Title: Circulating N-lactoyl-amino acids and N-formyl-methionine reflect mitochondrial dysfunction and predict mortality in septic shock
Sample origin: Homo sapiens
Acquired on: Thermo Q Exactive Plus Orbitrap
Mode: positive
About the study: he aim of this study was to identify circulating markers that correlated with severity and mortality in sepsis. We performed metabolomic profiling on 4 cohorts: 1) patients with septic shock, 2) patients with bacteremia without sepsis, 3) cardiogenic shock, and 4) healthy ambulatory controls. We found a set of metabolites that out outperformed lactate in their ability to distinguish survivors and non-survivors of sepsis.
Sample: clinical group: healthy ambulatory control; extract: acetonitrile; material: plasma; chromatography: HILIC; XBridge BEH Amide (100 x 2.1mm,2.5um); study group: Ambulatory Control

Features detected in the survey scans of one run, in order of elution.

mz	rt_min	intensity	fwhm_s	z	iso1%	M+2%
387.978	9.18	2.7e4	65	-	-	-
178.090	9.18	2.5e4	74	-	-	-
367.991	9.20	7.4e5	69	1	11	-
128.954	9.20	6.4e5	12	-	-	-
130.050	9.20	4.3e5	121	-	-	-
389.973	9.20	3.6e5	72	-	-	-
331.054	9.20	2.0e5	70	1	12	9
344.014	9.20	1.5e5	61	1	12	-
465.968	9.20	1.4e5	69	1	14	-
383.965	9.20	1.1e5	70	1	13	-
487.950	9.20	1.0e5	72	-	-	-
443.986	9.20	9.6e4	57	-	-	-
471.976	9.20	6.2e4	73	-	-	-
445.969	9.20	4.2e4	51	-	-	-
363.036	9.20	4.1e4	56	-	-	-
708.038	9.20	2.9e4	45	-	-	-
565.927	9.20	2.8e4	73	-	-	-
134.071	9.20	2.8e4	194	-	-	-
423.986	9.20	2.6e4	55	-	-	-
324.001	9.22	8.4e4	65	-	-	-
509.932	9.22	5.7e4	72	-	-	-
734.975	9.22	4.5e4	44	-	-	-
691.011	9.22	2.9e4	38	-	-	-
172.152	9.22	2.5e4	315	-	-	-
114.066	9.33	1.8e5	33	-	-	-
467.950	9.33	3.1e4	68	-	-	-
236.096	9.35	5.1e4	61	-	-	-
87.046	9.35	2.9e4	21	-	-	-
503.924	9.37	2.5e4	51	-	-	-
346.019	9.46	3.7e4	79	-	-	-
119.082	9.52	3.7e4	274	-	-	-
142.061	9.54	3.8e4	467	-	-	-
169.058	9.54	3.1e4	194	-	-	-
103.123	9.54	3.0e4	54	-	-	-
128.953	9.57	6.8e5	21	-	-	-
154.061	9.68	3.4e4	7	-	-	-
147.113	9.70	6.7e5	29	-	-	-
142.948	9.70	5.5e5	80	-	-	-
114.066	9.72	1.8e5	13	-	-	-
154.061	9.74	3.1e4	7	-	-	-
154.061	9.89	3.1e4	15	-	-	-
158.922	10.09	6.8e4	306	-	-	-
114.066	10.11	1.7e5	21	-	-	-
284.889	10.11	3.3e4	196	-	-	-
361.020	10.22	5.8e4	189	-	-	-
234.918	10.25	3.5e4	152	-	-	-
437.014	10.38	2.4e4	153	-	-	-
128.953	10.51	7.3e5	82	1	1	-
114.066	10.53	1.8e5	48	-	-	-
114.091	10.60	4.5e5	34	-	-	-
107.967	10.60	4.0e4	205	-	-	-
175.119	10.71	7.0e5	22	-	-	-
226.988	10.86	3.0e4	169	-	-	-
236.899	11.00	4.6e4	223	-	-	-
128.953	11.08	6.3e5	21	-	-	-
175.119	11.08	6.2e5	16	-	-	-
116.071	11.08	4.8e5	16	-	-	-
114.066	11.08	1.6e5	5	-	-	-
186.995	11.08	2.7e4	242	-	-	-
142.948	11.11	5.8e5	82	-	-	-
124.938	11.26	3.2e4	263	-	-	-
262.907	11.28	8.9e4	220	-	-	-
142.948	11.35	5.9e5	5	-	-	-
175.119	11.35	5.5e5	58	-	-	-
116.071	11.35	4.9e5	5	-	-	-
114.091	11.35	4.3e5	21	-	-	-
114.066	11.35	1.7e5	15	-	-	-
89.035	11.35	8.0e4	417	-	-	-
240.990	11.35	2.5e4	189	-	-	-
242.907	11.39	7.2e4	220	-	-	-
246.933	11.39	2.6e4	183	-	-	-
142.948	11.50	5.7e5	8	-	-	-
220.925	11.50	2.4e5	258	-	-	-
88.076	11.52	6.7e5	227	-	-	-
114.066	11.52	1.6e5	16	-	-	-
114.091	11.66	4.1e5	78	-	-	-
300.892	11.66	6.2e4	189	-	-	-
116.071	11.68	4.2e5	11	-	-	-
340.884	11.68	4.5e4	184	-	-	-
298.903	11.68	4.4e4	229	-	-	-
142.948	11.75	5.2e5	5	-	-	-
114.066	11.86	1.5e5	15	-	-	-
142.948	11.88	5.1e5	16	-	-	-
142.948	12.12	4.8e5	71	-	-	-
114.066	12.45	1.6e5	40	-	-	-
132.075	13.11	4.3e4	160	-	-	-
108.044	13.13	7.0e4	189	-	-	-
209.073	13.13	4.1e4	95	-	-	-
203.053	13.18	7.8e4	106	-	-	-
210.061	13.20	4.2e4	89	-	-	-
130.059	13.22	3.0e4	194	-	-	-
127.075	13.27	3.7e4	66	-	-	-
135.080	13.29	2.0e5	135	1	13	-
144.066	13.29	7.6e4	403	-	-	-
103.050	13.29	4.4e4	189	-	-	-
215.093	13.29	3.2e4	106	-	-	-
198.943	13.31	1.5e5	115	-	-	-
76.039	13.31	4.2e4	112	-	-	-
133.061	13.31	3.2e4	33	-	-	-
192.050	13.31	2.9e4	347	-	-	-
